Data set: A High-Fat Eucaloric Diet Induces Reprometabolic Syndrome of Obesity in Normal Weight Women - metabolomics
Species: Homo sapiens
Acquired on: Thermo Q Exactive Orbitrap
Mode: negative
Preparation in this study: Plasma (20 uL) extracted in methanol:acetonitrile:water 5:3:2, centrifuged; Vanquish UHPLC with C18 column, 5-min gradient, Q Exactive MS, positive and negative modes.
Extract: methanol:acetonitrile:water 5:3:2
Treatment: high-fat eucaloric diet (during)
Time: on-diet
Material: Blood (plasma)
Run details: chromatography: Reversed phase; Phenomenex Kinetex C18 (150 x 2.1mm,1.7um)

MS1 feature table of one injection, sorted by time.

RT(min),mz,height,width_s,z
3.76,194.049,1.9e5,2,-
3.76,87.839,1.3e5,3,-
3.76,152.082,8.3e4,5,-
3.76,151.070,7.8e4,5,-
3.76,702.598,6.1e4,2,-
3.76,288.073,1.9e5,1,-
3.76,66.016,8.5e4,6,-
3.76,417.341,6.2e4,2,-
3.77,774.544,4.5e5,3,1
3.77,742.540,2.8e5,3,1
3.77,595.495,1.9e5,4,1
3.77,890.465,1.4e5,4,1
3.77,87.951,8.0e4,1,-
3.77,826.471,5.5e4,2,-
3.77,722.514,4.1e5,3,1
3.77,738.509,3.5e5,3,1
3.77,700.529,3.3e5,3,1
3.77,816.578,2.6e5,5,1
3.77,716.525,2.3e5,3,1
3.77,792.578,2.3e5,2,-
3.77,87.839,1.8e5,2,-
3.77,858.527,1.4e5,3,-
3.77,724.528,1.4e5,3,1
3.77,818.592,1.2e5,2,-
3.77,688.582,8.1e4,3,-
3.77,82.947,7.8e4,2,-
3.77,80.729,7.2e4,2,-
3.77,207.105,7.0e4,3,-
3.77,238.913,6.7e4,2,-
3.77,714.509,6.0e4,3,-
3.77,297.280,5.9e4,2,-
3.77,83.171,5.2e4,2,-
3.77,83.059,4.7e4,1,-
3.77,698.514,4.7e4,1,-
3.77,85.838,4.1e4,1,-
3.77,598.371,4.0e4,1,-
3.78,160.935,4.2e5,4,-
3.78,256.846,2.6e5,3,-
3.78,842.592,7.0e4,2,-
3.78,201.906,6.2e4,3,-
